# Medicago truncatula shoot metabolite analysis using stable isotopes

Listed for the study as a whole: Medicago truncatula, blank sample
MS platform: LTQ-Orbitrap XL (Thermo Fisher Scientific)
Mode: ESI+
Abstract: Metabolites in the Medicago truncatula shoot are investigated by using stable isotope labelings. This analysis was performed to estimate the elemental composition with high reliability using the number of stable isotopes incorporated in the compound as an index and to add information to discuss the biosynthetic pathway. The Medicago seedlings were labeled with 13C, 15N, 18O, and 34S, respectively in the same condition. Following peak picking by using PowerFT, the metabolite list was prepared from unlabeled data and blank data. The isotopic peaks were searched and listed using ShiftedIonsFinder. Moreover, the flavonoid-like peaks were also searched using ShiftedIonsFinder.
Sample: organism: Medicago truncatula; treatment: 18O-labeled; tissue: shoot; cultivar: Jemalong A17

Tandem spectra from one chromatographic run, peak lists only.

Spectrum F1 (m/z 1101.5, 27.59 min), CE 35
         m/z  rel. int. %
       425.3           14
       433.3           24
       563.5           21
       659.0           18
       689.3           12
       690.7           20
       691.6           83
       805.8           13
       817.6           11
       823.1           25
       842.1           15
       875.0           13
       879.5           19
       893.6           18
       904.5           16
       939.0           15
       949.8           11
       964.8           25
       973.5           28
       980.4           14
       983.5           12
      1017.5           30
      1044.5           13
      1054.2          100
      1054.9           25
      1057.6           15
      1073.1           16
      1083.8           19

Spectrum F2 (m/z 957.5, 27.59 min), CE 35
         m/z  rel. int. %
       433.5           14
       441.2           13
       453.0            9
       465.9           15
       480.3           15
       509.4           21
       511.2           15
       547.4           19
       606.6            9
       613.4            9
       627.1            7
       646.4           21
       656.6           14
       709.2           12
       751.7            9
       781.9           33
       796.4            7
       825.3           16
       835.5           15
       855.4            9
       856.5            7
       868.8           21
       905.3            9
       913.4           49
       915.0           21
       925.3            8
       936.6           10
       939.9          100

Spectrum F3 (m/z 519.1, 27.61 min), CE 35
         m/z  rel. int. %
       269.2           21
       270.2            5
       271.2          100
       272.2           13

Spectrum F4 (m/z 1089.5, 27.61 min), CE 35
         m/z  rel. int. %
       417.2           11
       505.3           26
       635.4           16
       723.2           22
       737.2            8
       803.6            3
       859.6           15
       883.6           16
       940.9           22
       979.5           45
       985.8           13
      1041.5           21
      1043.4           23
      1045.6          100
      1059.5           11
      1071.6           43

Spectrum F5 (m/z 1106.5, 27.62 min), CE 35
         m/z  rel. int. %
       433.2           14
       434.4            2
       595.4            2
       693.5            5
       695.5          100
       696.5           34
       786.6            3
       906.6            2
       933.2            2
       943.4           25
       944.7           17
       973.7            3
       995.9            3
       997.8            2
      1014.2            4
      1019.7            3
      1037.5            5
      1042.1            2
      1062.8            3
      1077.7            3
      1088.4            3
      1094.9            4

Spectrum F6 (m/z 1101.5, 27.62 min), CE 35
         m/z  rel. int. %
       343.0            9
       433.1           16
       565.6           11
       691.6          100
       727.3            7
       753.1            9
       762.2            9
       819.2           20
       823.6           22
       824.8            6
       853.7            8
       893.6            9
       939.5           29
       967.3            9
       982.1           24
       983.3           12
       984.5           13
       988.1            7
      1040.1           11
      1053.5           13
      1054.6           40
      1055.6           22
      1057.3           16
      1072.7            9
      1073.4           11
      1081.5           11
      1083.7           11
      1084.8            8

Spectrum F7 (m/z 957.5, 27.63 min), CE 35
         m/z  rel. int. %
       317.1           10
       335.2           19
       366.9           16
       410.7           14
       481.5           12
       499.1           14
       543.2           15
       563.7           17
       608.6           12
       645.4           10
       679.8           12
       687.9           33
       735.7           14
       747.1            9
       760.3           13
       765.5           16
       781.4           38
       825.4           14
       845.1            9
       866.8           26
       891.0           25
       907.2           12
       911.6           11
       913.1           46
       913.9           32
       925.3            8
       939.2          100
       948.5           13

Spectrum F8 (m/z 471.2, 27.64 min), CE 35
         m/z  rel. int. %
       166.9            8
       201.2            4
       222.5            8
       223.2           22
       231.0            3
       249.2            7
       325.0            3
       345.2            7
       361.1            3
       362.5            6
       363.2           28
       379.1           31
       380.4           12
       381.0           32
       396.4           17
       397.1           86
       407.5            6
       414.3            7
       414.9           24
       423.4            4
       425.3            5
       427.4            4
       433.1            4
       434.8           10
       435.4            8
       451.2            7
       452.3           25
       453.1          100

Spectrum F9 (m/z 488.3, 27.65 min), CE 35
         m/z  rel. int. %
       223.1            3
       344.9            4
       363.0            8
       380.4           11
       381.1           20
       396.6            3
       397.2            3
       414.7            4
       443.2            3
       444.3            3
       452.9           16
       468.3            3
       470.2           28
       470.9          100

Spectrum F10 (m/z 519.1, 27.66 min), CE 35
         m/z  rel. int. %
       269.2            5
       271.2          100

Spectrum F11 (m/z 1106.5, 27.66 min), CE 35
         m/z  rel. int. %
       433.3           23
       434.3            7
       435.3            2
       693.7            9
       695.5          100
       696.6           35
       697.5            3
       923.6            2
       925.6            2
       929.6            4
       930.5            3
       942.9            3
       943.6           44
       944.6           32
       985.9            3
      1087.4            3

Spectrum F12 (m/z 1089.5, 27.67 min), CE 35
         m/z  rel. int. %
       343.2           23
       401.2           32
       403.7           26
       531.6           48
       613.5           27
       621.7           25
       726.5           28
       727.5           34
       751.6           43
       783.2           22
       796.3           28
       807.8           30
       811.6           24
       839.2           26
       879.3           32
       891.5           46
       906.2           36
       911.6           32
      1025.6           70
      1027.3           36
      1043.3           45
      1045.5          100
      1047.9           31
      1053.7           46
      1057.7           33
      1063.6           54
      1065.3           22
      1069.4           85
